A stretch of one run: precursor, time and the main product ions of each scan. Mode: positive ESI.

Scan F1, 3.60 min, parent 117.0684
++++, over 60%: [117.0707]
+++, 25 to 60%: [115.0508]
++, 5 to 25%: [91.6377]

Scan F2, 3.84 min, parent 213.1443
++++, over 60%: [213.1468]
++, 5 to 25%: [201.9747, 154.9893, 145.0202, 134.0246, 151.9987, 172.9545, 132.9606, 153.9765, 186.9158, 125.0327, 161.9942, 124.0830]

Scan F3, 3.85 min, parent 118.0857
++++, over 60%: [118.0844]
++, 5 to 25%: [115.0498]
+, up to 5%: [90.9010]

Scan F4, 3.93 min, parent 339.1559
++++, over 60%: [339.1548]
++, 5 to 25%: [337.0978, 233.1545, 169.0138, 136.9313, 87.0387, 318.0212, 164.8855, 212.9962, 282.0325, 110.0694, 332.2264, 202.0136, 302.1658, 151.0738, 296.0371, 272.9731, 101.0084, 290.9078, 281.1020]
+, up to 5%: [129.0666, 243.1766, 117.0896, 196.9673, 281.2877, 337.1885, 158.1056, 337.2426]

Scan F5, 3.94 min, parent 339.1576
++++, over 60%: [339.1531]
+++, 25 to 60%: [337.0998]
++, 5 to 25%: [223.1051, 182.9725, 262.9871, 280.0549, 137.1337, 201.9215, 266.1199, 328.9617, 255.9704, 252.0553, 257.0096, 274.9214, 259.1143, 284.0901, 315.0489, 153.1008, 272.1765, 294.9663, 297.0774, 225.0825, 254.9459, 296.0587, 103.0136, 233.9814, 252.8883, 302.0658]

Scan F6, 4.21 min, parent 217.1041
++++, over 60%: [217.1016]
++, 5 to 25%: [196.1062, 165.0447, 151.9346, 136.9261, 147.9855, 153.0110, 135.1125, 198.1823, 84.9262, 85.0300]

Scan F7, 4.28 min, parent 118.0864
++++, over 60%: [118.0839]
+, up to 5%: [91.0518]

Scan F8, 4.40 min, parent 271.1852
++++, over 60%: [271.1874]
++, 5 to 25%: [247.1599, 133.9693, 218.9516, 255.1056, 183.0397, 170.9961, 192.1022, 208.9283, 242.9003]
+, up to 5%: [121.0948]

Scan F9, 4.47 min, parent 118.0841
++++, over 60%: [118.0829]
++, 5 to 25%: [117.0673, 118.1124]

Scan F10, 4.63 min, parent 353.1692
++++, over 60%: [353.1728]
++, 5 to 25%: [77.0201, 169.0972, 229.9186, 267.1878, 272.0470, 207.1013, 256.0460, 244.9100, 335.2874, 247.0724, 258.9491, 141.0168, 234.9267, 295.9200, 336.1932, 135.1151, 163.0230, 179.0251, 201.1628, 283.9792]
+, up to 5%: [195.0831, 251.1104, 266.1738, 351.1919, 317.0142, 227.1732, 271.2015]

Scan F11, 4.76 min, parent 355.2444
++++, over 60%: [355.2418]
++, 5 to 25%: [353.1733, 79.0184, 236.2064, 329.0199]
+, up to 5%: [331.9002, 80.9443, 183.0814, 163.1456, 258.2412, 196.8157, 338.2067, 327.1059, 332.2068, 214.1864, 288.9163, 332.0940]

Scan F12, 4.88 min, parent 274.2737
++++, over 60%: [274.2777]
++, 5 to 25%: [254.2215, 201.9504, 256.9194, 88.0766, 253.1047, 214.9130, 193.9218, 210.9496, 256.2692, 160.1306]
+, up to 5%: [168.9200]

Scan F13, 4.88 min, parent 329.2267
++++, over 60%: [329.2283]
++, 5 to 25%: [253.0005, 225.1177, 300.8753, 98.9813, 302.9333, 210.9512, 112.9895, 289.0364, 117.0690, 177.9651, 238.9120, 327.2104, 299.1753, 313.0391, 327.1684, 83.0206]

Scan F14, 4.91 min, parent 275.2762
++++, over 60%: [256.2559, 275.2760]
+++, 25 to 60%: [256.1388, 137.0742, 102.0884, 160.9206, 85.0957, 203.0255, 212.2404, 254.1893, 84.0770, 128.9853, 190.9559, 237.0950, 267.0841, 197.0974, 244.8961, 206.9713, 210.9503, 211.9817, 250.8488, 259.1667]

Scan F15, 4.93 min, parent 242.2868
++++, over 60%: [220.1308, 99.9841, 172.0858, 109.0958, 139.0310, 185.9986, 102.9920]

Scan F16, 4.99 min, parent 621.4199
++++, over 60%: [621.4183]
+++, 25 to 60%: [540.0076, 477.9909]
++, 5 to 25%: [393.9712, 558.0132, 475.9877, 247.9312, 245.9347, 243.9395, 331.9517, 351.9600, 289.9424, 415.9727, 291.9376, 287.9456, 204.9739, 227.9250, 250.9097, 244.9269, 413.9737, 246.9179, 270.9201, 267.9357, 391.9768, 349.9659, 332.9453, 476.9888, 290.9282]

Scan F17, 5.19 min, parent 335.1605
++++, over 60%: [335.1613]
++, 5 to 25%: [333.0963, 291.0970, 301.1449, 169.1168, 133.1033, 273.1009, 277.0843]
+, up to 5%: [112.0449, 260.0767, 293.0657, 309.0240, 151.0939, 255.0348, 314.8243, 333.1941, 324.7436, 135.9392, 143.0677]

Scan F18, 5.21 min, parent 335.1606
++++, over 60%: [335.1586]
++, 5 to 25%: [308.1849, 151.0923, 295.0826, 186.9272, 266.1346]
+, up to 5%: [125.0149, 304.9378, 133.1042, 285.1298, 201.1254, 333.1802, 195.1138, 253.1427, 324.1013]

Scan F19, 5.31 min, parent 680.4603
++++, over 60%: [680.4627]
++, 5 to 25%: [320.1891, 335.1619, 583.8861, 323.2165, 326.9054, 592.8145, 600.0503, 504.5826, 660.0621, 250.9125, 513.1033, 327.1421, 185.9739, 664.6095, 658.0584, 677.1084]
+, up to 5%: [660.4995, 290.1234, 303.1392, 346.7630, 411.2923, 550.0483, 634.4811, 545.3561, 359.2353]

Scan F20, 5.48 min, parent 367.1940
++++, over 60%: [365.1266, 351.2320, 280.8141, 223.1031, 349.1751, 260.9972, 218.9699, 247.1270]
+++, 25 to 60%: [260.9245, 296.3271, 265.1003, 97.0982, 272.9125]

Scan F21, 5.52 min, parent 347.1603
++++, over 60%: [347.1629]
++, 5 to 25%: [160.1619, 241.1082, 263.0806, 327.3280, 337.2022, 296.2185, 306.0829, 306.8385, 306.9772, 326.1568, 192.9736, 324.7630, 284.8580]
+, up to 5%: [205.2605, 345.2004, 222.8975, 319.1815]

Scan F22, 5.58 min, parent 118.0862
++++, over 60%: [118.0829]
++, 5 to 25%: [91.0524]

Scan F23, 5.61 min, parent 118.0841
++++, over 60%: [118.0837]
++, 5 to 25%: [115.0484]

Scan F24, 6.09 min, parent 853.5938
++++, over 60%: [853.5846]
++, 5 to 25%: [80.9451, 459.8739, 849.6354, 272.0653, 300.8608, 491.0224, 725.8203, 850.3309, 117.0874, 299.2648, 818.9335, 411.2415, 851.0098, 295.1643, 300.8887, 665.2956, 651.8969, 820.1614, 328.8547, 382.8740, 536.9771, 800.8093, 187.1456, 851.6521, 236.9451, 474.1610, 536.0386]

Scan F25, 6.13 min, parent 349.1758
++++, over 60%: [349.1779]
++, 5 to 25%: [243.0607, 265.0916, 179.0664, 80.9462, 163.1106, 140.9510, 192.0751, 141.9543, 313.2086, 333.1580, 117.0711]
+, up to 5%: [272.1256]

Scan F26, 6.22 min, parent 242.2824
++++, over 60%: [242.2816]
++, 5 to 25%: [85.0994, 201.1909, 223.1979, 200.0400]
+, up to 5%: [177.0398]

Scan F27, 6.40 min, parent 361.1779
++++, over 60%: [361.1766]
++, 5 to 25%: [199.0771, 300.9214, 313.2115, 142.9474, 294.9412]
+, up to 5%: [125.0276, 143.0846, 317.1784, 86.0954, 90.9730, 297.2192, 359.2512]

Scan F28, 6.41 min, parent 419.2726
++++, over 60%: [419.2763]
++, 5 to 25%: [380.8502, 239.1201, 99.9855, 382.3256, 165.0200, 378.8292]

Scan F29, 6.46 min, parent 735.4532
++++, over 60%: [735.4514]
++, 5 to 25%: [732.0613, 732.4749, 124.1170, 631.4059, 111.1163, 133.0852, 732.6016, 143.0135, 301.1009, 433.2289, 733.5298, 384.2345, 698.0133, 130.0485, 176.0345, 305.2554, 369.2762, 184.0694, 416.2281, 395.2706, 306.2760, 645.6149, 306.0674, 548.2245, 561.3134, 580.6490, 689.4310]

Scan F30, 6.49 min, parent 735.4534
++++, over 60%: [735.4577]
++, 5 to 25%: [306.2788, 80.9422, 605.1054, 87.0393, 359.7252, 203.1264, 263.1323, 573.3681, 731.6331, 297.1685, 312.2545, 451.0946, 306.8545, 733.4930, 433.1816, 618.3446, 694.9858, 466.2043, 631.4150, 434.2347, 478.2819, 495.2410, 683.0751, 689.4239, 401.1707, 592.1299, 698.3621]

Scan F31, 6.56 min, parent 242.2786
++++, over 60%: [242.2818]
++, 5 to 25%: [85.0977]
+, up to 5%: [185.1359, 83.1018, 230.0064]

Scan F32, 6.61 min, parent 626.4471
++++, over 60%: [623.0315]
+++, 25 to 60%: [624.0259]
++, 5 to 25%: [271.9357, 540.9970, 312.9480, 267.9477, 177.0923, 211.0367, 245.9310, 622.0256, 128.9357, 246.9249, 622.7494, 304.2581, 153.0867, 603.0231, 208.9636, 623.3442, 285.9356, 352.9651, 279.0142, 563.6339, 268.9449, 287.9406, 417.9753, 561.9786]
+, up to 5%: [540.0075, 542.0035]

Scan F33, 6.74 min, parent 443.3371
++++, over 60%: [443.3350]
+, up to 5%: [107.0824, 134.9991, 441.3075, 416.8609, 299.1404, 349.1595, 381.8385, 87.0407, 309.2551, 165.0891, 441.1553]

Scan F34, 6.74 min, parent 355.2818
++++, over 60%: [355.2806]
++, 5 to 25%: [331.2936, 77.0033, 313.2840, 121.0701, 80.9448, 173.0533, 111.1150, 167.1211, 332.2961, 135.0792, 280.1517, 311.2805]
+, up to 5%: [117.0713, 338.3384, 128.0554, 228.8210]

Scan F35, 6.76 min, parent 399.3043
++++, over 60%: [399.3092]
++, 5 to 25%: [177.1063, 164.9299, 397.2445, 273.0251, 382.9748]
+, up to 5%: [124.9363, 337.2007, 215.1768, 379.3098]

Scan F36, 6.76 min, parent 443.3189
++++, over 60%: [115.9565, 215.0579]
+++, 25 to 60%: [405.2490, 321.2369, 395.1113, 321.1967, 386.2583, 155.0107, 321.1723, 331.0356, 320.1502, 282.2800, 364.1074, 381.1936, 424.3598, 441.3591, 276.0494, 362.8280, 430.1743]

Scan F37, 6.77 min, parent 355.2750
++++, over 60%: [331.3089, 332.3084]
+++, 25 to 60%: [331.2796, 349.3057, 295.2247, 113.0739, 133.9651, 299.0042]
++, 5 to 25%: [131.0894, 313.2944, 79.0168, 76.0212, 352.1769, 353.2839, 147.0822, 333.2898, 153.0897, 263.2337, 353.1596]

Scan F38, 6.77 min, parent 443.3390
++++, over 60%: [425.3043, 404.8949, 125.0582, 262.8533, 276.0876, 140.0658, 154.9839]
+++, 25 to 60%: [441.2003]

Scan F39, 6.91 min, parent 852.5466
++++, over 60%: [852.5501]
++, 5 to 25%: [805.5193, 205.1313, 325.2709, 479.3154, 540.7847, 206.7722, 805.8137, 416.1931, 612.3339, 850.6702, 573.0405, 848.6420, 89.0524, 487.7567, 243.1516, 198.0837, 415.2245, 431.3738, 321.1653, 562.4449, 339.1910, 683.3722, 764.4979, 849.2336, 524.4885, 576.2549, 789.4361]

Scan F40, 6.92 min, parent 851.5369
++++, over 60%: [851.5275]
++, 5 to 25%: [87.0410, 847.5784, 806.5350, 747.4808, 704.9371, 204.1257, 284.1587, 184.8816, 510.2666, 760.5175, 805.5143, 311.2522, 765.3690]
+, up to 5%: [275.1454, 756.7370, 255.1400, 772.4738, 254.9638, 501.3491, 457.3431, 801.0268, 826.9008, 577.5085, 649.3450, 759.9713, 592.3037, 705.4154]

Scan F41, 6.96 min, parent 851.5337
++++, over 60%: [851.5368]
++, 5 to 25%: [360.3452, 222.8757, 267.9637, 617.4707, 558.0947, 125.1298, 807.5176, 252.0198, 536.8935, 351.1443, 203.1272, 207.0598, 847.5695, 849.9627, 391.2277, 631.4005, 826.9327, 531.0275, 790.5144, 805.4442, 820.9327, 315.1513, 789.5153, 806.5390, 835.7883, 757.3773, 228.0025]

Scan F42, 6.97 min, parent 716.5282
++++, over 60%: [306.2758]
++, 5 to 25%: [307.2772, 308.2912, 89.0584, 282.2793, 313.2682, 632.9360, 368.3520]
+, up to 5%: [118.0733, 713.3071, 282.2266, 242.9861, 616.3726, 265.1412, 306.2394, 324.2451, 550.9938, 341.3070, 120.9634, 531.4632, 525.2697, 696.5350]

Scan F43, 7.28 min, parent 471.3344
++++, over 60%: [471.3276]
++, 5 to 25%: [187.1033, 206.1105, 89.0571, 235.0796, 469.3204, 469.2217, 169.0596, 241.1555, 127.9272, 177.1110, 254.1003, 235.9606, 316.7941]
+, up to 5%: [430.2375, 468.2622, 272.8166]

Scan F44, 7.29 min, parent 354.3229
++++, over 60%: [331.3003]
+++, 25 to 60%: [313.2901]
++, 5 to 25%: [77.0033, 147.0804, 99.0590, 285.2613, 332.3106, 314.2798, 113.0784, 133.0938, 95.0137, 97.0455, 184.0724, 305.8418, 352.2855, 288.2716, 75.0246, 295.2956, 349.3107, 101.0383, 103.0553, 117.0739, 145.1030, 313.0889, 331.9371, 331.2559, 296.2810, 333.2901]

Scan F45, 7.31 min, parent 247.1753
++++, over 60%: [124.0854]
++, 5 to 25%: [148.0889, 202.0959]
+, up to 5%: [119.0064, 125.0874, 172.2176, 162.9005, 172.8425, 148.0514, 223.9613]

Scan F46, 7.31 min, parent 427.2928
++++, over 60%: [427.2992]
++, 5 to 25%: [285.8114, 190.0178, 257.2444, 191.1051, 231.1734, 181.0145, 136.0848]
+, up to 5%: [117.0796, 330.2062, 228.2750]

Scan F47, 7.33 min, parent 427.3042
++++, over 60%: [427.3015]
++, 5 to 25%: [177.0854, 243.1543, 147.0039, 285.8168, 286.9873, 225.0319, 186.0858, 151.1110, 228.1192, 295.1452, 301.1336]
+, up to 5%: [287.1572, 384.8347, 208.0217]

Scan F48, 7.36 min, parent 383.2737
++++, over 60%: [383.2752]
++, 5 to 25%: [381.3085, 370.3380, 367.3316, 381.2346, 280.2650, 206.9901, 251.1351, 137.0571, 161.0189]

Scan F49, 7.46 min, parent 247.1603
++++, over 60%: [124.0839]
++, 5 to 25%: [125.0828, 218.1139, 206.1241, 165.1097, 229.1869, 189.1089]

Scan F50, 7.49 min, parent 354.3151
++++, over 60%: [331.3038]
+++, 25 to 60%: [354.3196, 313.2959]
++, 5 to 25%: [349.3119, 332.3055, 95.0107, 314.2929, 276.7480, 125.1370, 177.1264, 75.0205, 99.0650, 332.7151, 89.0368, 331.8468, 121.0967, 329.2705, 317.1140, 239.2364, 230.0470, 312.2849, 153.1597, 313.0948, 331.2389, 309.2593]

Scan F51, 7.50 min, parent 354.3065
++++, over 60%: [331.3014]
++, 5 to 25%: [99.0627, 313.2913, 75.0206, 349.3077, 164.9969, 101.0371, 107.0643, 229.1990, 327.8125, 332.2974, 287.8569, 121.0636, 127.0949, 95.0129, 117.0718, 255.2383, 112.9670, 314.2899, 333.2949, 350.3179, 330.8153]
+, up to 5%: [139.1090, 351.3085, 295.2771]

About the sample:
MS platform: maXis
Study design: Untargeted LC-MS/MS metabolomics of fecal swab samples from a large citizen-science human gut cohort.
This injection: run type: blank
Project: AmericanGut3K dataset
Tags: Fecal
MassIVE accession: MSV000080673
